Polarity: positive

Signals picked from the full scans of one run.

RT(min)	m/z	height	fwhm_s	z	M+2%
15.81	650.417	1.4e2	7	-	-
15.81	792.466	1.3e2	6	1	-
15.81	760.428	9.0e1	5	-	-
15.81	779.400	8.5e1	5	-	-
15.81	870.546	6.4e1	5	-	-
15.81	775.404	5.9e1	4	-	-
15.81	886.556	5.7e1	6	-	-
15.81	505.353	5.6e1	3	-	-
15.81	835.467	5.2e1	3	-	-
15.81	463.300	4.8e1	5	-	-
15.81	736.471	4.6e1	6	-	-
15.82	752.444	1.8e2	6	-	-
15.82	649.393	1.8e2	7	-	-
15.82	541.382	1.7e2	6	1	-
15.82	718.427	1.5e2	4	-	-
15.82	335.252	1.4e2	5	-	-
15.82	745.448	1.4e2	6	1	-
15.82	758.562	1.3e2	5	-	-
15.82	837.468	1.2e2	4	-	-
15.82	820.458	1.1e2	7	-	-
15.82	746.467	8.2e1	7	-	-
15.82	727.440	7.9e1	9	-	-
15.82	651.411	7.5e1	5	-	-
15.82	503.340	6.7e1	7	-	-
15.82	489.344	6.4e1	9	-	-
15.82	826.960	5.4e1	4	-	-
15.82	507.385	5.1e1	8	-	-
15.82	770.514	4.5e1	4	-	-
15.82	557.390	4.4e1	4	-	-
15.83	915.419	1.3e2	5	1	-
15.83	868.564	1.2e2	5	1	-
15.83	913.420	1.2e2	5	-	-
15.83	515.358	8.3e1	5	-	-
15.83	877.536	7.8e1	3	-	-
15.83	842.539	7.6e1	3	-	-
15.83	914.435	7.1e1	4	-	-
15.83	849.514	6.3e1	3	-	-
15.83	728.458	6.1e1	6	-	-
15.83	571.395	6.0e1	3	-	-
15.83	892.582	5.4e1	6	-	-
15.83	894.573	5.4e1	3	-	-
15.83	655.418	4.8e1	6	1	-
15.83	773.357	4.6e1	5	-	-
15.83	423.211	4.6e1	7	-	-
15.84	599.410	1.5e2	5	-	-
15.84	850.559	1.4e2	4	1	-
15.84	848.498	1.3e2	7	-	-
15.84	615.400	1.1e2	3	-	-
15.84	569.414	8.7e1	6	-	-
15.84	547.393	8.1e1	6	-	-
15.84	836.522	7.9e1	3	-	-
15.84	634.418	7.1e1	4	-	-
15.84	515.365	6.9e1	5	-	-
15.84	706.418	5.0e1	6	-	-
15.84	861.505	4.5e1	10	-	-
15.84	545.376	4.3e1	4	-	-
15.84	659.396	4.2e1	4	-	-
15.85	383.248	8.8e1	8	-	-
15.86	601.424	1.8e2	4	-	-
15.86	625.441	1.3e2	7	1	-
15.86	866.552	5.1e1	4	-	-
15.86	967.562	5.1e1	7	1	-
15.87	716.554	1.4e2	9	1	-
15.87	796.522	1.2e2	3	-	-
15.87	643.448	8.8e1	5	1	-
15.87	863.545	6.7e1	6	-	-
15.87	675.432	5.1e1	9	-	-
15.87	102.073	4.1e1	16	-	-
15.88	843.468	1.1e2	5	1	-
15.88	311.232	6.1e1	6	-	-
15.88	507.396	4.4e1	4	-	-
15.89	640.277	1.6e2	9	-	-
15.89	589.476	9.8e1	8	1	-
15.89	805.496	9.7e1	6	-	-
15.89	768.550	9.5e1	7	-	-
15.89	784.565	8.3e1	6	-	-
15.89	866.536	6.7e1	5	-	-
15.89	712.435	4.1e1	5	-	-
15.90	690.458	1.1e2	29	-	-
15.90	717.400	6.9e1	10	-	-
15.90	641.271	6.5e1	7	-	-
15.90	672.421	6.2e1	10	-	-
15.90	795.520	5.2e1	4	-	-
15.90	391.276	4.8e1	13	-	-
15.91	821.464	8.9e1	7	-	-
15.91	707.399	7.8e1	8	-	-
15.91	527.370	4.8e1	6	-	-
15.91	585.430	1.4e2	8	-	-
15.91	747.454	1.3e2	5	1	-
15.91	797.530	7.9e1	3	-	-
15.91	714.465	7.8e1	10	-	-
15.91	897.429	7.0e1	6	-	-
15.91	725.388	6.3e1	6	-	-
15.91	940.579	4.9e1	7	-	-
15.91	188.957	4.7e1	26	-	-
15.91	635.239	4.6e1	6	-	-
15.92	636.254	1.7e2	5	-	-
15.92	723.338	1.7e2	4	-	-
15.92	653.256	1.4e2	6	1	-
15.92	685.237	9.3e1	5	-	-
15.92	567.397	8.3e1	5	-	-
15.92	832.489	7.2e1	7	-	-
15.92	554.506	7.0e1	7	1	-
15.92	729.449	7.0e1	5	-	-
15.92	651.246	4.6e1	4	-	-
15.92	652.251	4.5e1	6	-	-
15.92	891.588	4.5e1	6	-	-
15.93	836.578	1.4e2	4	1	-
15.93	593.473	9.4e1	5	-	-
15.93	505.342	6.3e1	9	-	-
15.93	847.465	5.4e1	6	-	-
15.94	741.393	6.9e1	4	-	-
15.94	906.558	5.0e1	13	-	-
15.94	687.254	4.7e1	6	-	-
15.94	648.396	4.7e1	6	-	-
15.94	545.381	4.5e1	6	1	-
15.94	489.343	4.2e1	7	-	-
15.95	655.268	1.0e2	8	1	-
15.95	671.271	9.8e1	6	-	-
15.95	753.266	8.4e1	4	1	-
15.95	689.266	4.7e1	5	-	-
15.95	667.416	4.6e1	4	-	-
15.96	383.252	1.8e2	5	-	-
15.96	616.405	1.5e2	6	-	-
15.96	778.511	7.8e1	16	-	-
15.96	399.253	6.1e1	6	-	-
15.96	315.188	6.1e1	4	-	-
15.96	467.275	5.6e1	5	-	-
15.96	102.077	5.1e1	5	-	-
15.96	221.150	4.9e1	5	-	-
15.96	407.251	4.3e1	4	-	-
15.96	695.419	4.1e1	2	-	-
15.97	435.283	1.7e2	5	1	-
15.97	649.402	1.4e2	6	-	-
15.97	316.195	1.0e2	6	-	-
15.97	632.400	7.9e1	6	-	-
15.97	651.422	6.7e1	16	-	-
15.97	689.428	6.3e1	6	-	-
15.97	574.484	6.2e1	10	-	-
15.97	343.224	5.7e1	7	-	-
15.97	486.254	4.5e1	9	-	-
15.97	615.405	1.8e2	7	-	-
15.97	451.280	1.1e2	4	1	-
15.97	381.236	9.7e1	6	-	-
15.97	291.190	6.7e1	6	-	-
15.97	352.316	5.3e1	9	-	-
15.97	911.531	5.0e1	9	-	-
15.97	341.207	4.4e1	6	-	-
15.98	660.424	1.3e2	4	-	-
15.98	645.265	1.3e2	5	-	-
15.98	833.481	7.7e1	2	-	-
15.98	149.023	6.4e1	21	-	-
15.98	866.517	5.8e1	6	-	-
15.98	666.399	5.2e1	16	-	-
15.98	709.388	4.2e1	4	-	-
15.99	953.552	1.6e2	14	1	37
15.99	573.480	1.6e2	10	-	-
15.99	661.418	9.3e1	4	1	-
15.99	784.568	5.7e1	17	-	-
15.99	688.436	5.1e1	3	-	-
15.99	960.646	4.5e1	6	-	-
15.99	289.177	4.1e1	7	-	-
16.00	865.468	5.9e1	3	-	-
16.00	871.499	4.9e1	11	-	-
16.01	585.437	1.0e2	4	-	-
16.01	313.269	8.4e1	17	-	-
16.01	593.499	6.0e1	4	-	-
16.01	796.526	5.0e1	7	-	-
16.01	507.394	4.3e1	4	-	-
16.02	593.268	6.1e1	6	-	-
16.03	745.422	1.3e2	5	1	-
16.03	740.430	6.9e1	6	-	-
16.03	831.489	6.8e1	6	-	-
16.03	779.410	6.0e1	7	-	-
16.03	727.433	5.2e1	3	-	-
16.03	648.407	4.3e1	4	-	-
16.04	785.445	1.8e2	3	1	-
16.04	834.561	1.6e2	5	1	26
16.04	543.363	7.2e1	5	-	-
16.05	889.568	1.5e2	4	1	15
16.05	705.394	1.1e2	4	-	-
16.05	706.408	6.6e1	6	-	-
16.05	647.382	5.2e1	7	-	-
16.05	895.415	4.4e1	3	-	-
16.06	786.462	8.8e1	8	-	-
16.06	503.336	8.2e1	6	-	-
16.07	633.404	6.7e1	10	-	-
16.07	631.405	4.4e1	6	-	-
16.08	583.408	1.5e2	8	-	-
16.08	616.406	6.5e1	5	-	-
16.08	800.541	8.8e1	5	-	-
16.09	754.509	1.1e2	5	-	-
16.09	784.558	5.3e1	7	-	-
16.09	582.400	4.8e1	9	-	-
16.09	760.487	4.7e1	8	-	-
16.10	584.405	8.9e1	6	-	-
16.10	383.257	7.6e1	5	-	-
16.12	383.361	8.5e1	17	-	-
16.13	859.493	8.9e1	5	1	-
16.13	802.520	6.7e1	9	-	-
16.13	519.399	5.0e1	7	-	-
16.13	316.191	4.2e1	7	-	-
16.13	737.406	4.5e1	5	-	-
16.14	336.320	1.7e2	6	-	-
16.14	641.469	5.4e1	4	-	-
16.15	599.407	1.1e2	11	-	-
16.15	653.286	9.4e1	4	-	-
16.15	721.440	7.4e1	7	-	-
16.16	672.418	7.9e1	12	1	-
16.16	381.239	6.9e1	9	-	-
16.17	102.127	8.6e1	56	-	-
16.17	712.444	7.4e1	11	-	-
16.17	570.497	6.0e1	7	-	-
16.17	557.395	4.5e1	7	2	-
16.17	535.383	4.1e1	8	-	-
16.18	585.425	9.3e1	6	-	-
16.18	567.409	6.5e1	4	-	-
16.19	583.417	1.2e2	8	-	-
16.19	584.413	1.0e2	3	-	-
16.19	108.906	8.6e1	27	-	-
16.19	587.454	5.6e1	8	-	-
16.19	568.418	4.7e1	4	-	-
16.19	937.575	1.3e2	3	-	-
16.19	106.906	9.1e1	63	-	-
16.19	144.981	8.0e1	32	-	-
16.19	641.281	7.4e1	4	-	-
16.19	102.073	5.7e1	12	-	-
16.19	755.509	5.1e1	6	-	-
16.19	581.406	4.6e1	5	-	-
16.20	675.441	4.2e1	5	-	-
16.21	826.552	5.9e1	4	-	-
16.21	103.956	5.9e1	72	-	-
16.21	513.372	4.6e1	5	2	-
16.21	581.395	4.3e1	7	-	-
16.23	714.471	8.3e1	3	-	-
16.23	554.510	6.2e1	5	-	-
16.24	738.534	4.5e1	4	-	-
16.26	581.238	5.0e1	7	-	-
16.27	1230.557	1.3e2	2	1	21
16.27	1237.547	9.9e1	5	1	-
16.27	607.669	7.4e1	9	-	-
16.27	706.276	7.4e1	11	-	-
16.27	713.185	7.2e1	3	-	-
16.27	677.263	6.9e1	7	-	-
16.27	661.271	4.3e1	6	-	-
16.27	627.289	4.1e1	3	-	-
16.28	695.278	1.5e2	4	-	-
16.28	610.875	1.4e2	10	-	-
16.28	612.942	7.4e1	2	2	-
16.28	1252.529	6.6e1	5	-	-
16.28	697.290	6.5e1	3	-	-
16.28	925.623	4.7e1	7	-	-
16.28	969.666	4.4e1	5	-	-
16.28	1319.483	4.2e1	2	-	-
16.28	1295.562	4.1e1	7	-	-
16.29	595.252	1.1e2	9	-	-
16.29	647.284	1.1e2	3	-	-
16.29	751.156	6.9e1	6	1	-
16.29	744.291	6.0e1	7	-	-
16.29	749.166	5.8e1	7	-	-
16.29	727.268	4.7e1	7	-	-
16.29	742.284	4.6e1	9	-	-
16.30	1257.553	1.7e2	6	1	45
16.30	1245.550	1.1e2	3	1	72
16.30	1261.548	1.0e2	7	1	-
16.30	679.288	8.9e1	7	-	-
16.30	1227.534	8.1e1	2	1	-
16.30	1219.583	4.5e1	4	-	-
16.30	1244.532	4.3e1	7	-	-
16.30	714.295	9.9e1	7	-	-
16.30	1279.554	9.3e1	7	1	-
16.30	643.282	8.2e1	9	-	-
16.30	721.268	6.5e1	10	-	-
16.30	713.169	5.2e1	6	-	-
16.30	599.285	5.1e1	4	-	-
16.30	726.298	4.8e1	5	-	-
16.30	719.280	4.4e1	10	-	-
16.30	742.266	4.3e1	5	-	-
16.31	680.303	1.6e2	6	1	-
16.31	611.366	1.3e2	6	-	-
16.31	698.307	1.3e2	6	-	-
16.31	682.312	1.0e2	7	-	-
16.31	663.297	8.6e1	4	-	-
16.31	650.293	6.1e1	4	-	-
16.31	730.290	5.2e1	7	1	-
16.31	1819.838	4.9e1	4	1	98
16.31	881.611	4.3e1	5	-	-
16.32	664.310	1.7e2	5	-	-
16.32	665.317	1.5e2	5	-	-
16.32	710.284	1.1e2	7	-	-
16.32	728.281	8.5e1	9	-	-
16.32	612.948	7.8e1	5	-	-
16.32	741.272	7.7e1	5	-	-
16.32	716.319	7.4e1	8	-	-
16.32	1281.573	4.2e1	4	-	-
16.33	696.293	1.7e2	6	1	-
16.33	678.286	1.6e2	7	-	-
16.33	665.309	1.5e2	4	-	-
16.33	713.289	1.5e2	8	-	-
16.33	683.270	1.4e2	8	1	-
16.33	666.318	1.3e2	7	-	-
16.33	1245.562	1.1e2	5	-	-
16.33	728.289	9.5e1	3	-	-
16.33	711.278	8.2e1	5	-	-
16.33	693.297	7.3e1	3	-	-
16.33	1243.519	4.1e1	3	-	-
16.34	705.272	1.8e2	10	-	-
16.34	662.297	1.2e2	6	-	-
16.34	647.297	1.1e2	5	-	-
16.34	729.281	6.8e1	5	-	-
16.34	1248.565	4.7e1	6	-	-
16.34	627.277	4.3e1	7	-	-
16.35	1229.563	1.8e2	8	1	-
16.35	687.275	1.6e2	8	1	-
16.35	717.278	9.7e1	7	-	-
16.35	707.288	8.4e1	8	1	-
16.35	837.591	5.0e1	5	-	-
16.35	723.280	4.8e1	9	-	-
16.35	704.271	4.2e1	9	-	-
16.36	685.281	1.4e2	10	1	-
16.36	659.277	6.7e1	4	-	-
16.36	581.230	4.9e1	3	1	-
16.37	703.271	8.3e1	9	-	-
16.37	876.653	6.2e1	4	-	-
16.37	1211.546	6.1e1	4	-	-
16.37	833.637	4.9e1	6	-	-
16.38	611.900	5.5e1	4	-	-
16.38	604.262	5.1e1	4	-	-
16.38	1017.438	4.3e1	7	-	-
16.39	335.255	1.2e2	6	1	-
16.39	567.434	1.2e2	5	1	15
16.39	307.222	1.0e2	5	1	-
16.39	541.386	8.1e1	4	-	-
16.39	729.487	4.5e1	3	-	-
16.40	947.507	1.3e2	7	1	-
16.40	832.633	9.7e1	6	-	-
16.40	501.349	7.0e1	4	1	-
16.40	461.320	6.4e1	5	1	-
16.40	865.450	4.3e1	6	-	-
16.41	905.482	5.8e1	4	-	-
16.41	820.467	5.3e1	5	-	-
16.41	793.554	4.8e1	7	-	-
16.41	788.602	1.4e2	5	1	-
16.41	780.546	1.2e2	9	1	-
16.41	716.563	8.1e1	6	-	-
16.41	900.516	7.4e1	7	1	-
16.41	860.479	5.7e1	4	-	-
16.41	554.513	4.8e1	2	-	-
16.42	144.981	7.8e1	37	-	-
16.43	146.979	4.4e1	36	-	-
16.44	745.577	6.6e1	6	1	-
16.45	749.525	8.9e1	5	-	-
16.45	964.613	6.8e1	5	1	-
16.46	102.073	5.6e1	8	-	-
16.47	700.550	1.5e2	6	1	14
16.47	637.263	7.8e1	3	-	-
16.49	756.531	5.1e1	4	-	-
16.49	661.474	4.6e1	7	-	-
16.51	656.523	1.4e2	6	1	-
16.51	102.077	7.7e1	6	-	-
16.52	716.563	6.3e1	3	-	-
16.52	617.447	4.6e1	3	-	-
16.53	612.495	1.4e2	7	-	-
16.53	586.450	6.6e1	4	-	-
16.54	614.478	5.6e1	5	-	-
16.55	613.490	1.1e2	5	-	-
16.55	181.121	4.8e1	6	-	-
16.56	568.473	1.1e2	6	1	-
16.56	346.244	8.1e1	7	-	-
16.57	762.505	8.1e1	5	-	-
16.57	583.429	7.4e1	4	-	-
16.57	529.400	4.9e1	6	-	-
16.57	584.435	4.6e1	5	-	-
16.58	637.287	1.2e2	6	-	-
16.58	524.450	7.7e1	4	1	-
16.58	638.280	7.4e1	6	-	-
16.58	589.477	5.6e1	14	-	-
16.58	573.430	4.5e1	4	-	-
16.59	437.144	6.7e1	8	-	-
16.60	435.142	7.3e1	7	-	-
16.60	611.465	6.2e1	8	-	-
16.60	142.097	4.7e1	17	-	-
16.61	480.420	5.0e1	5	-	-
16.62	814.557	5.5e1	2	1	-
16.62	485.380	4.5e1	6	-	-
16.65	377.214	1.4e2	6	1	-
16.65	750.510	1.3e2	4	-	-
16.65	571.433	1.1e2	5	1	-
16.66	279.154	1.6e2	5	1	-
16.66	571.424	1.1e2	5	1	-
16.68	167.032	1.1e2	6	-	-
16.68	102.076	6.5e1	2	-	-
16.68	651.282	6.1e1	6	-	-
16.69	129.053	5.8e1	4	-	-
16.69	111.043	4.2e1	4	-	-
16.70	637.290	7.0e1	3	-	-
16.71	259.187	8.6e1	5	-	-
16.72	108.906	8.2e1	36	-	-
16.73	190.959	4.2e1	7	-	-
16.75	103.956	6.5e1	36	-	-
